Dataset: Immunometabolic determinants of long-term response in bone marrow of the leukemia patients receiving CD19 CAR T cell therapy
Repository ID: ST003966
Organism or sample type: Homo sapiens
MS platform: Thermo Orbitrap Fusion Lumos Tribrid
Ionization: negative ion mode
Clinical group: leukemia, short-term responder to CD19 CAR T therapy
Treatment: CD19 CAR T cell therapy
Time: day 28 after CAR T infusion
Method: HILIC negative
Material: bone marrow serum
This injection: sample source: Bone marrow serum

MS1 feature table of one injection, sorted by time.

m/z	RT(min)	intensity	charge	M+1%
140.010	2.80	3.5e5	-	-
309.119	2.80	1.8e5	-	-
97.004	2.80	1.0e5	-	-
290.176	2.80	8.0e4	-	-
201.113	2.81	7.8e5	1	10
349.202	2.81	3.7e5	1	22
135.066	2.81	2.1e5	-	-
151.948	2.81	1.2e5	-	-
166.051	2.81	7.3e4	-	-
211.098	2.82	9.4e4	-	-
135.045	2.83	1.9e5	-	-
239.129	2.85	1.8e5	-	-
171.056	2.86	3.7e5	-	-
295.182	2.86	9.0e4	-	-
99.045	2.87	7.0e5	1	6
71.014	2.87	4.1e5	-	-
143.035	2.87	1.1e5	-	-
149.046	2.88	9.9e5	1	7
117.019	2.88	4.8e5	-	-
227.973	2.88	2.4e5	-	-
180.030	2.88	2.0e5	-	-
471.243	2.88	1.5e5	-	-
285.979	2.88	1.1e5	-	-
158.912	2.88	1.1e5	-	-
346.000	2.88	8.0e4	-	-
294.179	2.89	7.7e5	-	-
267.072	2.89	1.2e5	-	-
236.105	2.90	1.2e6	-	-
122.033	2.90	1.3e5	-	-
245.139	2.91	9.6e4	-	-
461.313	2.91	7.8e4	-	-
198.071	2.92	1.4e5	-	-
119.035	2.94	4.8e5	-	-
233.155	2.94	3.5e5	-	-
206.155	2.95	1.1e5	-	-
249.186	2.96	7.7e4	-	-
87.011	2.96	8.4e4	-	-
151.040	2.98	4.9e5	1	11
292.192	2.99	1.1e5	-	-
220.147	3.00	3.0e5	-	-
